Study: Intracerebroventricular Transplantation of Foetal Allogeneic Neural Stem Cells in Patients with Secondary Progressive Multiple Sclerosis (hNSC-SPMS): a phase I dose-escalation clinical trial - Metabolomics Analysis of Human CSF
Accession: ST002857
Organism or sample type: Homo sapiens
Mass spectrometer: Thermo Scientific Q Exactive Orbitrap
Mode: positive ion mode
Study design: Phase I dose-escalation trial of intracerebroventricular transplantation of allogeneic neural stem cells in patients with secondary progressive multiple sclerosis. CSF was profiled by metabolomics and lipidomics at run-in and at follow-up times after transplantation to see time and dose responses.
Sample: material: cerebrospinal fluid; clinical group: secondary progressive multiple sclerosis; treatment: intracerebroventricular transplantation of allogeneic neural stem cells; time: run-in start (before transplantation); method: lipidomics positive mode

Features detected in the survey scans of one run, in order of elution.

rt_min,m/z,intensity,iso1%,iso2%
4.78,279.1119,7.6e4,-,-
4.78,201.0974,7.6e4,-,-
4.78,235.2382,7.3e4,-,-
4.78,379.0752,7.0e4,-,-
4.78,176.9833,6.6e4,-,-
4.78,247.1141,6.4e4,-,-
4.78,204.0902,6.4e4,-,-
4.78,241.1230,6.1e4,-,-
4.78,158.9726,6.0e4,-,-
4.78,198.0804,5.7e4,-,-
4.78,361.0416,5.7e4,-,-
4.78,239.1260,5.4e4,-,-
4.78,238.0613,5.3e4,-,-
4.78,237.0641,5.3e4,-,-
4.78,258.1381,5.3e4,-,-
4.78,321.0802,5.3e4,-,-
4.78,337.0574,5.2e4,-,-
4.78,179.0479,5.0e4,-,-
4.78,142.0350,5.0e4,-,-
4.78,201.1086,4.7e4,-,-
4.78,223.1213,4.4e4,-,-
4.78,221.1600,4.2e4,-,-
4.78,179.0766,4.2e4,-,-
4.78,496.3406,4.1e4,-,-
4.78,266.1449,4.1e4,-,-
4.78,473.2653,3.9e4,-,-
4.78,156.0334,3.8e4,-,-
4.78,195.0543,3.7e4,-,-
4.78,222.0924,2.9e4,-,-
4.78,217.0119,2.3e4,-,-
4.78,368.4255,2.1e4,-,-
4.80,178.0502,2.0e5,-,-
4.80,181.0147,1.9e5,-,-
4.80,141.9836,1.9e5,-,-
4.80,220.0280,1.6e5,-,-
4.80,158.0118,1.5e5,-,-
4.80,161.0145,1.4e5,-,-
4.80,225.1086,1.3e5,-,-
4.80,202.2280,1.3e5,-,-
4.80,197.0223,1.2e5,-,-
4.80,241.0362,1.2e5,-,-
4.80,155.9956,1.1e5,-,-
4.80,140.9859,1.1e5,-,-
4.80,183.0102,1.0e5,-,-
4.80,140.9959,9.7e4,-,-
4.80,175.9855,9.5e4,-,-
4.80,180.0455,9.1e4,-,-
4.80,157.9748,8.5e4,-,-
4.80,160.0169,8.0e4,-,-
4.80,182.0225,7.4e4,-,-
4.80,216.0533,7.1e4,-,-
4.80,175.0015,6.6e4,-,-
4.80,160.0067,5.8e4,-,-
4.80,204.9940,5.7e4,-,-
4.80,261.1811,4.6e4,-,-
4.80,216.0169,4.2e4,-,-
4.80,216.0281,3.7e4,-,-
4.80,202.1290,3.6e4,-,-
4.80,159.9703,3.0e4,-,-
4.80,284.3314,2.3e4,-,-
4.80,370.2469,1.9e4,-,-
4.82,247.1668,1.2e5,16,-
4.82,146.1653,4.8e4,-,-
4.82,281.9522,3.2e4,-,-
4.82,262.8885,3.1e4,-,-
4.84,280.9545,5.8e4,-,-
4.84,362.9576,3.6e4,-,-
4.86,154.1203,4.3e4,-,-
4.86,233.1496,2.2e4,-,-
